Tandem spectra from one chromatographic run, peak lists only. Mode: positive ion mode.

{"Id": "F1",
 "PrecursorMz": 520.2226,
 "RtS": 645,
 "mz_array": [105.032, 126.063, 127.116, 149.035, 149.059, 149.102, 150.065, 191.180, 193.085, 263.235, 337.128, 381.134, 401.226, 403.242, 461.251, 517.272, 517.327, 518.287],
 "intensity_array": [12, 3, 3, 4, 100, 3, 11, 3, 5, 14, 4, 7, 9, 3, 4, 6, 6, 5]}

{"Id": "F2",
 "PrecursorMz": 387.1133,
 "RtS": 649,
 "mz_array": [105.034, 149.059, 150.065, 163.073, 223.060, 265.006, 267.013, 269.010, 281.030, 282.034, 285.024, 287.016, 308.043, 311.046, 312.049, 313.045, 331.061, 384.132],
 "intensity_array": [52, 100, 7, 27, 8, 4, 5, 4, 5, 4, 12, 5, 5, 30, 5, 8, 4, 9]}

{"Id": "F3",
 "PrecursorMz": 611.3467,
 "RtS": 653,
 "mz_array": [121.102, 147.116, 149.060, 162.135, 289.253, 337.107, 369.242, 371.253, 429.257, 431.277, 489.277, 491.289, 492.297, 549.299, 551.317, 552.316, 609.328, 611.339],
 "intensity_array": [10, 9, 11, 8, 9, 17, 7, 10, 12, 29, 17, 38, 14, 24, 64, 18, 26, 100]}

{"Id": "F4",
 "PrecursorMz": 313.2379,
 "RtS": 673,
 "mz_array": [105.033, 121.063, 133.102, 145.103, 149.058, 150.060, 153.133, 167.115, 180.978, 187.146, 214.057, 221.180, 243.017, 255.150, 281.211, 293.227, 294.185, 313.239],
 "intensity_array": [41, 6, 5, 4, 66, 6, 5, 5, 5, 5, 5, 4, 6, 5, 5, 5, 5, 100]}

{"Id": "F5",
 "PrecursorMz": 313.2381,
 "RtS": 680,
 "mz_array": [105.019, 105.036, 125.100, 136.093, 136.119, 149.058, 150.059, 165.131, 204.996, 225.041, 233.150, 253.173, 254.190, 269.152, 277.225, 294.315, 311.240, 313.235],
 "intensity_array": [2, 8, 2, 2, 2, 35, 1, 1, 2, 2, 2, 2, 2, 2, 2, 2, 2, 100]}

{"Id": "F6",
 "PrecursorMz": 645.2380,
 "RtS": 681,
 "mz_array": [243.098, 277.104, 365.135, 366.140, 367.140, 425.119, 426.122, 645.232],
 "intensity_array": [2, 4, 100, 18, 3, 3, 1, 12]}

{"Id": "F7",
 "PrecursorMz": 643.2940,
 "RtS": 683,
 "mz_array": [149.059, 163.075, 243.099, 277.104, 345.316, 365.135, 366.139, 367.139, 425.115, 520.335, 580.352, 581.356, 639.366, 640.376, 640.390, 641.357],
 "intensity_array": [3, 2, 1, 2, 1, 100, 21, 3, 1, 1, 2, 1, 1, 3, 3, 1]}

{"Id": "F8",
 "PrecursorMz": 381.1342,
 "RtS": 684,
 "mz_array": [99.118, 101.118, 150.026, 157.132, 181.075, 181.159, 190.063, 193.191, 225.159, 257.119, 263.232, 291.172, 319.220, 321.197, 336.247, 379.147, 379.245, 381.131],
 "intensity_array": [2, 2, 2, 2, 2, 2, 2, 2, 2, 2, 2, 4, 2, 2, 2, 11, 3, 100]}

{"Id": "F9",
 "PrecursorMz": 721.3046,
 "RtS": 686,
 "mz_array": [107.083, 173.139, 291.230, 365.136, 366.137, 367.142, 379.150, 379.246, 380.153, 380.250, 381.132, 381.258, 382.138, 605.353, 663.368, 665.390, 719.406, 719.451],
 "intensity_array": [3, 3, 4, 91, 18, 3, 100, 6, 28, 3, 10, 9, 3, 3, 3, 6, 3, 3]}

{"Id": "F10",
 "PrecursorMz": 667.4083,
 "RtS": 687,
 "mz_array": [327.250, 337.105, 365.137, 366.137, 425.299, 427.324, 485.326, 487.333, 488.345, 545.342, 547.363, 548.371, 605.368, 607.381, 608.385, 664.428, 665.390, 667.404],
 "intensity_array": [12, 7, 24, 8, 6, 8, 7, 11, 5, 9, 27, 5, 16, 40, 11, 5, 36, 100]}

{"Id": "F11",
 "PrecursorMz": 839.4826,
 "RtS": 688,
 "mz_array": [323.258, 365.134, 397.346, 599.383, 657.391, 659.404, 717.416, 719.428, 720.435, 777.447, 778.438, 779.448, 780.455, 781.463, 836.573, 837.456, 837.562, 839.476],
 "intensity_array": [2, 4, 2, 3, 3, 3, 2, 12, 2, 6, 5, 26, 14, 2, 4, 21, 6, 100]}

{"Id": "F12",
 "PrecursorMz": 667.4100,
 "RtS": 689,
 "mz_array": [327.246, 337.104, 365.137, 366.141, 427.318, 485.327, 487.342, 545.349, 547.361, 548.364, 605.365, 606.366, 607.383, 608.383, 609.390, 664.379, 665.385, 667.402],
 "intensity_array": [4, 4, 9, 6, 5, 5, 16, 10, 23, 9, 18, 9, 41, 11, 4, 4, 40, 100]}

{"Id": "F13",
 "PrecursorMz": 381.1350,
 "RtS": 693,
 "mz_array": [142.048, 157.103, 176.116, 180.183, 191.176, 195.118, 234.109, 236.125, 237.151, 255.064, 291.172, 321.245, 336.193, 336.231, 337.237, 379.208, 379.308, 381.132],
 "intensity_array": [2, 2, 2, 2, 2, 2, 4, 3, 2, 2, 4, 3, 2, 5, 2, 3, 2, 100]}

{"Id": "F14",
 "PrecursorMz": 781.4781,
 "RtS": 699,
 "mz_array": [541.393, 554.008, 599.390, 601.407, 602.398, 659.409, 660.415, 661.430, 662.424, 718.418, 719.438, 720.441, 721.450, 722.451, 723.462, 778.434, 779.455, 781.471],
 "intensity_array": [3, 7, 4, 7, 2, 7, 3, 15, 4, 2, 9, 5, 19, 10, 3, 4, 30, 100]}

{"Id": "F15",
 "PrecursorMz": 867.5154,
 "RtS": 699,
 "mz_array": [103.076, 554.007, 555.013, 556.006, 627.426, 687.446, 688.455, 745.448, 747.461, 748.471, 805.472, 806.461, 807.485, 808.484, 809.481, 863.483, 865.488, 867.506],
 "intensity_array": [5, 42, 7, 4, 3, 5, 3, 4, 10, 3, 5, 4, 18, 9, 3, 3, 25, 100]}

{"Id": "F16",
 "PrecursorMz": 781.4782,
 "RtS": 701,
 "mz_array": [539.363, 541.384, 554.008, 599.385, 601.401, 602.416, 659.408, 660.412, 661.430, 662.433, 719.432, 720.434, 721.446, 722.454, 723.456, 777.443, 779.454, 781.471],
 "intensity_array": [3, 4, 8, 4, 9, 2, 9, 2, 18, 8, 16, 4, 29, 11, 4, 3, 27, 100]}

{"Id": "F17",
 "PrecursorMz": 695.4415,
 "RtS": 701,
 "mz_array": [337.100, 365.141, 455.348, 513.365, 514.364, 515.366, 516.368, 573.377, 575.391, 576.400, 633.397, 634.405, 635.409, 636.416, 637.422, 692.402, 693.418, 695.433],
 "intensity_array": [4, 3, 5, 5, 3, 14, 5, 9, 21, 5, 16, 5, 33, 13, 3, 5, 33, 100]}

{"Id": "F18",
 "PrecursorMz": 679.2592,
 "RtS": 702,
 "mz_array": [163.074, 243.095, 337.104, 338.106, 365.135, 366.141, 367.145, 379.265, 499.308, 559.322, 561.344, 619.345, 620.350, 621.363, 621.401, 675.425, 677.231, 677.409],
 "intensity_array": [1, 2, 36, 6, 100, 18, 4, 1, 2, 4, 2, 4, 3, 2, 2, 1, 2, 4]}

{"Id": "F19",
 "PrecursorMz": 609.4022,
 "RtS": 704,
 "mz_array": [135.116, 283.258, 345.310, 365.133, 427.319, 429.334, 487.343, 489.354, 490.366, 547.357, 548.366, 549.374, 550.379, 551.381, 606.371, 607.383, 607.880, 609.396],
 "intensity_array": [5, 10, 4, 6, 15, 17, 22, 43, 13, 30, 16, 55, 20, 5, 7, 65, 4, 100]}

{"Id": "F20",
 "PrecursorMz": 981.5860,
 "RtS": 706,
 "mz_array": [173.133, 479.420, 480.428, 799.497, 801.511, 859.507, 860.504, 861.541, 862.532, 919.538, 920.542, 921.544, 922.545, 977.534, 978.533, 978.585, 979.562, 981.575],
 "intensity_array": [2, 3, 4, 3, 2, 3, 2, 6, 5, 6, 3, 18, 10, 7, 3, 3, 34, 100]}

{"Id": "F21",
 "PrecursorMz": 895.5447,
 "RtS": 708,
 "mz_array": [175.130, 655.452, 713.467, 715.466, 773.485, 774.469, 775.500, 776.503, 832.485, 833.504, 834.495, 835.526, 836.530, 837.522, 891.505, 892.521, 893.522, 895.536],
 "intensity_array": [2, 3, 5, 7, 5, 3, 9, 3, 2, 7, 4, 21, 9, 4, 3, 3, 34, 100]}

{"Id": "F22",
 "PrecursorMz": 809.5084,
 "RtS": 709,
 "mz_array": [427.394, 495.293, 567.401, 627.417, 628.428, 629.441, 687.433, 689.456, 690.459, 747.467, 748.466, 749.477, 750.486, 751.475, 805.474, 806.480, 807.484, 809.499],
 "intensity_array": [3, 5, 3, 9, 4, 6, 5, 12, 4, 17, 5, 26, 15, 4, 5, 4, 37, 100]}

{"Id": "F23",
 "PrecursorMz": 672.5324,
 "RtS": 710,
 "mz_array": [149.061, 163.111, 173.154, 219.171, 231.197, 267.123, 306.172, 323.185, 324.185, 365.138, 415.177, 433.187, 471.239, 489.245, 527.295, 528.300, 545.312, 669.425],
 "intensity_array": [11, 11, 27, 11, 9, 100, 13, 71, 11, 21, 44, 32, 25, 21, 34, 9, 11, 11]}

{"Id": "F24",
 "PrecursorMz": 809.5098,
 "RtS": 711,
 "mz_array": [135.118, 569.415, 627.428, 629.436, 687.445, 688.447, 689.460, 690.457, 746.438, 747.462, 748.470, 749.480, 750.485, 751.484, 805.471, 806.470, 807.490, 809.502],
 "intensity_array": [3, 3, 3, 5, 8, 3, 16, 5, 3, 12, 7, 29, 13, 4, 4, 3, 34, 100]}

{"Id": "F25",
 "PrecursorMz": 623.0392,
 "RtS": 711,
 "mz_array": [331.954, 337.105, 351.961, 393.971, 413.980, 415.973, 455.992, 475.994, 477.991, 501.319, 540.006, 541.009, 558.018, 561.342, 619.441, 620.443, 621.359, 623.032],
 "intensity_array": [7, 11, 8, 16, 10, 12, 16, 15, 29, 12, 90, 11, 25, 17, 7, 13, 29, 100]}

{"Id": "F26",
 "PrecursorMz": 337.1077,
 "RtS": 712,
 "mz_array": [105.071, 125.057, 149.097, 152.075, 161.122, 169.034, 182.089, 192.986, 208.103, 210.095, 227.123, 237.089, 243.205, 279.264, 294.098, 335.229, 335.260, 337.104],
 "intensity_array": [8, 5, 6, 5, 5, 5, 6, 5, 6, 6, 7, 5, 5, 8, 6, 6, 7, 100]}

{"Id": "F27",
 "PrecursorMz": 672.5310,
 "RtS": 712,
 "mz_array": [115.112, 117.089, 163.078, 173.153, 231.207, 260.164, 267.119, 288.163, 306.169, 323.192, 324.181, 365.138, 366.141, 415.177, 433.189, 669.407, 670.423, 672.523],
 "intensity_array": [41, 27, 17, 100, 18, 30, 33, 22, 34, 28, 33, 28, 18, 17, 18, 17, 24, 17]}

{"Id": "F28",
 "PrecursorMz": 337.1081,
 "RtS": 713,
 "mz_array": [111.011, 123.048, 164.107, 211.984, 225.133, 229.001, 255.127, 278.044, 278.253, 279.124, 292.140, 311.156, 335.341],
 "intensity_array": [42, 52, 60, 39, 47, 70, 52, 55, 45, 67, 41, 39, 100]}

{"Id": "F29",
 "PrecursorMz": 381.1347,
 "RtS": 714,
 "mz_array": [107.075, 112.077, 136.081, 157.137, 180.096, 192.110, 193.081, 198.169, 232.074, 234.109, 236.102, 248.137, 267.118, 291.167, 292.174, 336.231, 379.220, 381.130],
 "intensity_array": [2, 2, 2, 2, 3, 2, 2, 2, 9, 5, 2, 2, 2, 8, 3, 6, 2, 100]}

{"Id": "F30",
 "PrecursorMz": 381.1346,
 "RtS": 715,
 "mz_array": [105.040, 145.101, 176.062, 180.071, 180.097, 191.105, 195.117, 204.084, 209.081, 232.078, 233.076, 263.141, 291.172, 293.177, 336.231, 337.230, 379.269, 381.131],
 "intensity_array": [2, 1, 2, 1, 2, 1, 2, 2, 2, 5, 1, 1, 4, 1, 12, 4, 2, 100]}

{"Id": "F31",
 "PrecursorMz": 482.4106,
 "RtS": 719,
 "mz_array": [133.085, 162.122, 163.113, 177.109, 190.120, 195.124, 208.136, 223.065, 234.115, 236.126, 237.110, 254.141, 283.176, 284.180, 425.361, 434.197, 465.369, 480.265],
 "intensity_array": [100, 30, 20, 49, 38, 33, 26, 19, 25, 44, 19, 36, 45, 46, 22, 18, 20, 19]}

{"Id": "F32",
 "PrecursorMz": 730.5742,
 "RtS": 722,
 "mz_array": [115.111, 117.093, 147.116, 162.137, 173.154, 177.163, 231.193, 255.227, 305.248, 337.106, 413.341, 415.348, 418.292, 727.459, 727.968, 728.501, 729.004, 730.572],
 "intensity_array": [21, 18, 16, 13, 100, 14, 15, 20, 17, 52, 18, 14, 37, 20, 14, 35, 20, 27]}

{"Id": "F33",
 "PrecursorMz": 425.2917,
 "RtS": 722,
 "mz_array": [95.053, 95.089, 101.074, 110.075, 175.147, 195.102, 224.122, 225.078, 297.224, 298.164, 309.281, 378.197, 381.190, 382.245, 407.152, 423.267, 423.339, 425.286],
 "intensity_array": [3, 3, 3, 4, 4, 5, 3, 3, 4, 7, 3, 3, 3, 5, 3, 7, 3, 100]}

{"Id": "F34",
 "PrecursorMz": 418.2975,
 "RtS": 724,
 "mz_array": [105.037, 109.100, 155.068, 169.094, 173.080, 183.060, 234.116, 236.127, 257.132, 291.168, 306.166, 307.159, 336.227, 381.287, 382.299, 415.262, 416.281, 418.292],
 "intensity_array": [3, 3, 8, 3, 4, 3, 5, 4, 3, 6, 7, 6, 3, 11, 3, 6, 5, 100]}

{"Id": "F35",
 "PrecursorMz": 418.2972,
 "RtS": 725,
 "mz_array": [155.072, 155.107, 161.132, 165.084, 189.166, 200.137, 225.157, 236.123, 255.103, 305.058, 306.166, 325.220, 336.228, 337.227, 381.287, 382.286, 416.272, 418.292],
 "intensity_array": [6, 5, 6, 5, 8, 5, 6, 5, 5, 6, 19, 5, 7, 6, 28, 8, 13, 100]}

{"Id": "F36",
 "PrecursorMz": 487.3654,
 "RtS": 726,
 "mz_array": [96.017, 96.094, 99.043, 109.107, 141.093, 157.122, 165.090, 167.071, 191.180, 200.168, 209.130, 444.346, 450.342, 467.348, 469.406, 485.308, 485.381, 487.359],
 "intensity_array": [1, 1, 2, 1, 1, 1, 1, 1, 2, 1, 1, 3, 1, 1, 2, 1, 11, 100]}

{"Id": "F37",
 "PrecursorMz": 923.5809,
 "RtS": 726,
 "mz_array": [121.100, 741.484, 743.506, 744.516, 801.498, 803.523, 804.524, 861.532, 862.534, 863.547, 864.546, 865.551, 919.545, 919.598, 920.597, 921.558, 922.015, 923.568],
 "intensity_array": [2, 3, 5, 2, 5, 9, 4, 11, 7, 20, 5, 4, 5, 6, 8, 39, 3, 100]}

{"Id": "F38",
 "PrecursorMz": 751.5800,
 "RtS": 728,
 "mz_array": [115.111, 117.094, 173.153, 174.152, 175.135, 214.157, 231.195, 233.175, 243.177, 249.206, 269.720, 289.240, 463.357, 689.462, 691.468, 747.459, 748.475, 749.479],
 "intensity_array": [16, 20, 100, 9, 14, 8, 30, 23, 7, 7, 7, 16, 6, 18, 16, 9, 12, 89]}

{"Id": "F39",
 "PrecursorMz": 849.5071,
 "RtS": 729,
 "mz_array": [177.124, 299.061, 337.102, 355.066, 356.066, 669.439, 671.466, 672.452, 729.466, 730.470, 731.467, 789.476, 790.490, 791.491, 792.498, 847.504, 847.550, 849.498],
 "intensity_array": [3, 3, 3, 5, 3, 5, 3, 3, 3, 5, 5, 23, 9, 9, 5, 3, 5, 100]}

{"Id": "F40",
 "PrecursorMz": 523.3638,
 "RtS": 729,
 "mz_array": [133.087, 206.081, 221.124, 303.714, 341.299, 403.315, 404.328, 405.318, 461.279, 461.324, 463.290, 463.336, 463.504, 464.346, 465.341, 466.334, 521.341, 523.360],
 "intensity_array": [16, 7, 7, 6, 6, 29, 8, 9, 8, 24, 7, 53, 6, 16, 14, 7, 37, 100]}

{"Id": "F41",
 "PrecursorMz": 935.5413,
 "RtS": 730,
 "mz_array": [465.338, 494.404, 495.414, 755.461, 815.498, 816.505, 817.497, 817.548, 872.976, 875.507, 876.502, 877.543, 878.543, 912.057, 932.557, 932.634, 933.514, 935.532],
 "intensity_array": [3, 3, 2, 3, 6, 3, 4, 2, 2, 15, 5, 4, 3, 2, 3, 2, 3, 100]}

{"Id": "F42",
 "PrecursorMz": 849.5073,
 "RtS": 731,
 "mz_array": [167.056, 215.183, 303.190, 355.073, 359.029, 609.408, 669.429, 729.453, 730.448, 731.486, 789.478, 790.485, 791.474, 792.487, 846.563, 847.464, 847.544, 849.496],
 "intensity_array": [3, 3, 2, 3, 2, 4, 4, 7, 5, 3, 21, 4, 6, 3, 2, 6, 5, 100]}

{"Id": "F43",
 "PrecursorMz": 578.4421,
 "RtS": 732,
 "mz_array": [117.091, 157.126, 175.133, 233.175, 313.201, 337.111, 349.255, 389.249, 429.281, 447.297, 497.358, 517.349, 519.377, 521.398, 543.318, 545.377, 575.416, 576.416],
 "intensity_array": [40, 11, 24, 51, 16, 10, 15, 11, 14, 25, 10, 10, 16, 18, 14, 14, 94, 100]}

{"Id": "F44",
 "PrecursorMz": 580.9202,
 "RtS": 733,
 "mz_array": [117.091, 175.132, 233.176, 291.219, 325.210, 331.205, 367.218, 389.254, 409.268, 447.304, 497.358, 505.335, 519.367, 521.411, 522.397, 563.382, 579.361, 579.398],
 "intensity_array": [84, 100, 89, 37, 29, 33, 31, 73, 46, 55, 29, 45, 30, 49, 29, 33, 34, 42]}

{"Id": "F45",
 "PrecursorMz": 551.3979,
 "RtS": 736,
 "mz_array": [194.016, 223.063, 261.110, 324.148, 429.333, 431.346, 432.349, 437.278, 438.247, 489.356, 490.360, 491.370, 492.369, 494.310, 548.399, 549.290, 549.376, 551.392],
 "intensity_array": [5, 5, 5, 4, 21, 24, 9, 5, 5, 25, 8, 44, 19, 6, 5, 5, 37, 100]}

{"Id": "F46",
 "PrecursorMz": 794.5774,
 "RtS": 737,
 "mz_array": [171.084, 221.159, 376.281, 381.132, 387.237, 415.225, 479.268, 481.343, 557.386, 564.360, 672.453, 733.485, 735.421, 735.499, 736.486, 791.504, 792.502, 794.568],
 "intensity_array": [1, 1, 1, 2, 2, 2, 1, 2, 2, 1, 2, 3, 1, 2, 2, 5, 3, 100]}

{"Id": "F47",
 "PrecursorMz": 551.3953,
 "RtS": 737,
 "mz_array": [109.100, 193.016, 219.137, 233.068, 282.276, 299.058, 305.141, 337.100, 369.319, 371.290, 429.335, 430.337, 431.344, 489.353, 490.352, 491.369, 492.339, 549.374],
 "intensity_array": [8, 14, 8, 10, 12, 11, 14, 10, 10, 8, 51, 31, 41, 100, 27, 100, 16, 76]}

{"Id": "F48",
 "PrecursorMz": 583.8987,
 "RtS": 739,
 "mz_array": [117.091, 133.089, 161.123, 255.160, 268.124, 282.277, 284.111, 313.195, 331.204, 389.250, 390.249, 430.282, 447.287, 505.335, 521.388, 581.370, 582.378, 583.893],
 "intensity_array": [7, 9, 5, 7, 5, 11, 5, 12, 6, 17, 5, 6, 12, 13, 5, 11, 16, 100]}

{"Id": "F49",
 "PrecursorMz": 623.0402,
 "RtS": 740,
 "mz_array": [269.933, 289.945, 307.955, 311.945, 331.953, 351.956, 393.970, 395.967, 413.979, 415.973, 455.991, 457.981, 475.995, 477.988, 540.005, 541.004, 558.011, 621.430],
 "intensity_array": [7, 7, 6, 7, 20, 5, 18, 5, 14, 9, 14, 8, 22, 30, 100, 7, 28, 5]}

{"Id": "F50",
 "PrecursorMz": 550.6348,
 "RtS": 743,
 "mz_array": [185.082, 186.088, 227.123, 277.104, 282.276, 298.353, 305.134, 371.330, 429.331, 431.349, 432.351, 489.356, 490.350, 491.370, 492.366, 547.362, 548.354, 548.849],
 "intensity_array": [16, 18, 11, 11, 16, 29, 15, 11, 15, 28, 12, 26, 14, 50, 13, 23, 100, 91]}

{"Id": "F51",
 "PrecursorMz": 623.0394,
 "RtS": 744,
 "mz_array": [247.932, 269.941, 289.935, 331.954, 351.964, 373.960, 393.970, 413.974, 415.974, 455.982, 475.987, 477.984, 540.006, 541.010, 558.021, 619.382, 621.394, 621.441],
 "intensity_array": [7, 6, 5, 7, 6, 8, 24, 20, 12, 24, 20, 24, 100, 9, 35, 6, 9, 8]}

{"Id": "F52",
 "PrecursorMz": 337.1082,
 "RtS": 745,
 "mz_array": [107.085, 109.102, 123.085, 136.108, 139.112, 150.090, 152.109, 162.989, 178.085, 195.085, 224.128, 225.132, 236.128, 293.193, 294.175, 335.077, 335.229, 337.106],
 "intensity_array": [1, 2, 2, 1, 1, 3, 5, 2, 1, 1, 100, 13, 1, 2, 2, 1, 2, 21]}

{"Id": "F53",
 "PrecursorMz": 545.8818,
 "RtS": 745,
 "mz_array": [97.102, 133.086, 166.091, 177.114, 178.113, 185.079, 186.084, 221.140, 283.177, 289.158, 333.189, 377.213, 419.228, 421.234, 471.330, 525.284, 543.373, 544.372],
 "intensity_array": [13, 74, 16, 63, 13, 100, 13, 22, 24, 20, 28, 25, 15, 14, 12, 16, 12, 17]}

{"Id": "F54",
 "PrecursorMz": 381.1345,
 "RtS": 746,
 "mz_array": [103.001, 133.086, 138.098, 157.098, 168.102, 221.118, 225.158, 234.118, 235.139, 235.242, 252.947, 291.171, 292.186, 323.220, 336.227, 336.790, 337.231, 340.353],
 "intensity_array": [14, 22, 18, 15, 19, 16, 25, 13, 21, 15, 17, 89, 13, 13, 100, 13, 48, 14]}

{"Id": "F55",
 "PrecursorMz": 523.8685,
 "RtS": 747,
 "mz_array": [111.075, 133.085, 144.079, 146.094, 177.111, 188.107, 221.138, 239.143, 283.173, 309.179, 329.302, 331.171, 333.187, 377.215, 427.293, 471.319, 521.341, 522.339],
 "intensity_array": [11, 79, 21, 9, 44, 10, 37, 11, 14, 11, 8, 9, 22, 25, 11, 9, 100, 36]}

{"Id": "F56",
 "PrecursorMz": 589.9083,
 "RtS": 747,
 "mz_array": [97.099, 117.092, 133.088, 144.076, 175.099, 177.112, 188.102, 221.138, 283.173, 331.169, 333.188, 347.166, 377.219, 421.235, 471.330, 531.324, 531.362, 587.410],
 "intensity_array": [16, 26, 100, 17, 16, 67, 22, 27, 21, 17, 46, 16, 31, 19, 19, 18, 28, 19]}

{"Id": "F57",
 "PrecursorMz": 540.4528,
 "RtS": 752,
 "mz_array": [133.085, 134.088, 177.111, 190.122, 208.131, 254.246, 264.125, 281.296, 282.280, 283.280, 285.279, 299.305, 310.309, 327.204, 482.386, 523.420, 538.375, 538.537],
 "intensity_array": [15, 2, 6, 3, 3, 7, 3, 14, 100, 36, 3, 19, 3, 4, 2, 5, 2, 3]}

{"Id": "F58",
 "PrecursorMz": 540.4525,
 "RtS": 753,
 "mz_array": [133.085, 177.109, 190.117, 194.123, 236.127, 240.118, 254.246, 281.292, 282.279, 283.283, 284.283, 299.306, 300.308, 310.308, 327.202, 523.424, 538.346, 538.840],
 "intensity_array": [9, 3, 2, 2, 3, 3, 3, 14, 100, 37, 4, 11, 3, 3, 2, 2, 5, 3]}

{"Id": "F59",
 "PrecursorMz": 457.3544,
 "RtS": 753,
 "mz_array": [135.114, 175.146, 177.163, 189.168, 259.236, 260.251, 454.457, 455.352, 457.349],
 "intensity_array": [1, 1, 2, 1, 1, 1, 1, 1, 100]}

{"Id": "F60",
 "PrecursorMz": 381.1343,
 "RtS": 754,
 "mz_array": [95.089, 109.104, 126.092, 147.114, 179.107, 180.104, 198.122, 206.119, 234.114, 236.126, 279.167, 280.170, 291.167, 292.175, 322.215, 334.216, 336.226, 381.130],
 "intensity_array": [3, 3, 5, 3, 3, 10, 3, 6, 6, 4, 4, 3, 8, 4, 3, 4, 9, 100]}

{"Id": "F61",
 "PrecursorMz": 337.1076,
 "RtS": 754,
 "mz_array": [122.061, 134.104, 164.109, 179.176, 195.087, 195.117, 195.173, 199.124, 203.101, 209.194, 219.164, 224.127, 225.132, 226.128, 264.159, 306.240, 335.212, 337.103],
 "intensity_array": [5, 5, 5, 5, 7, 5, 7, 5, 6, 5, 6, 100, 12, 5, 6, 6, 6, 83]}

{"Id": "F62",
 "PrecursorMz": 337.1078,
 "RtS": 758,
 "mz_array": [101.063, 126.056, 135.081, 136.156, 152.104, 163.111, 180.102, 183.084, 224.129, 225.131, 236.129, 266.144, 279.119, 291.227, 293.190, 295.182, 303.195, 337.106],
 "intensity_array": [6, 6, 8, 7, 6, 7, 7, 6, 55, 6, 8, 6, 6, 7, 7, 6, 6, 100]}

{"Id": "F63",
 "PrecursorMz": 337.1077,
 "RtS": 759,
 "mz_array": [110.108, 137.152, 150.095, 180.100, 187.110, 193.093, 205.138, 224.129, 225.127, 226.131, 236.127, 263.177, 293.178, 294.165, 296.342, 321.157, 335.343, 337.105],
 "intensity_array": [6, 6, 7, 6, 7, 6, 6, 63, 11, 6, 10, 7, 7, 6, 6, 6, 14, 100]}

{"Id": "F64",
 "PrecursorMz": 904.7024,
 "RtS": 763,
 "mz_array": [115.113, 117.093, 135.117, 173.153, 175.135, 175.155, 231.195, 232.195, 233.175, 289.235, 299.063, 407.296, 560.388, 603.293, 845.520, 901.560, 901.655, 902.592],
 "intensity_array": [42, 22, 9, 100, 14, 12, 21, 10, 13, 10, 8, 7, 12, 6, 14, 7, 7, 7]}

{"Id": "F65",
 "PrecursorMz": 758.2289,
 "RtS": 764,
 "mz_array": [149.044, 167.056, 225.042, 239.094, 281.051, 299.062, 300.063, 301.059, 341.016, 344.975, 355.069, 359.029, 360.030, 361.026, 415.035, 429.087, 503.108, 504.106],
 "intensity_array": [17, 36, 31, 47, 19, 100, 29, 15, 13, 12, 31, 53, 12, 13, 37, 28, 23, 13]}

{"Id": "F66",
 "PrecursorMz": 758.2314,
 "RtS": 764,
 "mz_array": [149.044, 167.056, 225.043, 239.095, 281.051, 299.061, 300.064, 301.061, 341.018, 344.975, 355.071, 359.028, 360.028, 415.036, 429.090, 430.090, 503.106, 504.111],
 "intensity_array": [11, 34, 31, 41, 25, 100, 24, 15, 16, 12, 28, 60, 21, 33, 27, 10, 17, 11]}

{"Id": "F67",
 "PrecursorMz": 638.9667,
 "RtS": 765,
 "mz_array": [117.092, 175.132, 233.172, 291.217, 292.219, 335.197, 353.212, 381.270, 390.253, 423.283, 447.291, 465.326, 477.315, 505.331, 563.373, 577.411, 577.455, 637.426],
 "intensity_array": [49, 100, 46, 48, 24, 21, 34, 21, 23, 30, 49, 24, 25, 30, 20, 22, 22, 82]}

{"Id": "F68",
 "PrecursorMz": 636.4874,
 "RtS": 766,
 "mz_array": [117.090, 133.085, 157.123, 175.132, 233.175, 269.148, 283.262, 284.269, 313.196, 353.208, 447.286, 465.328, 563.375, 577.444, 621.416, 633.419, 633.914, 634.452],
 "intensity_array": [91, 27, 22, 76, 100, 21, 21, 24, 26, 55, 38, 53, 41, 27, 28, 30, 22, 24]}

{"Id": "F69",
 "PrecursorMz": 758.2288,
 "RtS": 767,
 "mz_array": [149.045, 167.055, 225.043, 239.094, 281.051, 285.009, 299.061, 300.062, 301.059, 341.017, 344.975, 355.071, 359.028, 360.028, 361.025, 415.036, 429.088, 503.108],
 "intensity_array": [11, 48, 29, 42, 22, 10, 100, 26, 12, 13, 14, 30, 54, 17, 10, 28, 28, 14]}

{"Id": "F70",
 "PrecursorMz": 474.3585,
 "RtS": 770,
 "mz_array": [123.114, 135.112, 141.090, 153.137, 155.071, 250.067, 259.154, 315.027, 362.229, 403.277, 406.236, 426.349, 439.193, 471.342, 471.370, 472.341, 472.370, 474.359],
 "intensity_array": [9, 7, 13, 9, 16, 9, 7, 8, 36, 8, 7, 12, 7, 17, 27, 9, 10, 100]}

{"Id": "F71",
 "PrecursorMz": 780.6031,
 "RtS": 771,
 "mz_array": [115.111, 117.090, 173.153, 175.134, 191.163, 214.153, 231.196, 233.176, 243.173, 249.208, 289.238, 291.216, 356.071, 374.095, 429.286, 540.413, 777.519, 778.525],
 "intensity_array": [24, 37, 100, 15, 7, 12, 31, 28, 7, 8, 10, 8, 6, 7, 6, 6, 9, 7]}

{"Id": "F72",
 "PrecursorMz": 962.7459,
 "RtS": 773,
 "mz_array": [97.112, 115.076, 115.111, 116.122, 117.091, 157.118, 159.150, 173.152, 231.201, 232.203, 233.175, 309.223, 684.964, 788.583, 959.610, 960.620, 960.687, 962.735],
 "intensity_array": [8, 10, 48, 9, 22, 13, 7, 100, 19, 15, 16, 8, 8, 8, 17, 23, 12, 54]}

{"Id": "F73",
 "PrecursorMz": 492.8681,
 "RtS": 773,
 "mz_array": [110.104, 113.058, 115.107, 151.074, 175.136, 212.096, 233.116, 293.175, 296.299, 319.188, 339.214, 371.335, 429.274, 431.339, 432.357, 435.164, 490.352, 491.364],
 "intensity_array": [16, 16, 15, 17, 40, 16, 16, 17, 19, 17, 15, 15, 31, 22, 16, 18, 23, 100]}

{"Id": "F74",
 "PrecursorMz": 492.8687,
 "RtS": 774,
 "mz_array": [95.082, 117.095, 143.111, 173.153, 215.127, 228.125, 241.040, 251.136, 255.157, 371.240, 373.306, 429.280, 431.349, 433.366, 446.359, 479.429, 487.916, 491.364],
 "intensity_array": [33, 32, 30, 100, 38, 29, 29, 30, 29, 65, 47, 71, 54, 50, 32, 30, 31, 62]}

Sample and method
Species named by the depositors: Colostethus panamansis
Mass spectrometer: maXis
Extract: ethyl acetate
Medium: R2A broth
Setting: ventral skin
Study: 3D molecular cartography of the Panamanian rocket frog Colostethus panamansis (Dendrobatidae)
